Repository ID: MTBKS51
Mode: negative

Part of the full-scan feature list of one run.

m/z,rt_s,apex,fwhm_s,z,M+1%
352.859,4,9.1e0,4,-,-
262.864,4,8.6e0,4,-,-
178.975,4,1.2e1,5,-,-
151.927,5,2.0e0,3,-,-
129.874,5,2.0e0,4,-,-
377.800,6,4.1e0,3,-,-
440.800,6,2.0e0,3,-,-
158.898,7,5.1e0,5,-,-
174.955,7,4.1e0,4,-,-
134.864,8,5.1e0,3,-,-
395.768,8,3.0e0,4,-,-
142.904,9,3.0e0,4,-,-
128.922,9,3.0e0,6,-,-
152.896,9,8.8e0,2,-,-
100.958,9,3.0e0,5,-,-
132.860,10,6.1e0,5,-,-
158.893,10,4.1e0,5,-,-
102.948,10,2.6e1,13,-,-
174.874,11,8.1e0,5,-,-
149.913,11,2.0e0,3,-,-
162.892,13,1.2e1,7,-,-
429.799,13,4.1e0,3,-,-
115.922,13,4.8e0,4,-,-
103.918,14,1.1e1,4,-,-
161.896,14,3.0e0,6,-,-
206.975,14,2.3e1,13,-,-
150.910,14,4.1e0,5,-,-
100.950,14,3.0e0,5,-,-
492.743,15,2.0e0,4,-,-
232.042,15,2.0e0,5,-,-
190.926,16,2.0e1,4,-,-
152.899,16,7.1e0,4,-,-
156.897,17,5.1e0,4,-,-
105.928,17,4.1e0,4,-,-
344.864,17,4.1e0,4,-,-
134.986,18,1.6e1,10,-,-
151.922,18,3.0e0,4,-,-
132.866,18,2.0e0,3,-,-
263.863,19,9.1e0,2,-,-
116.928,19,1.9e1,7,-,-
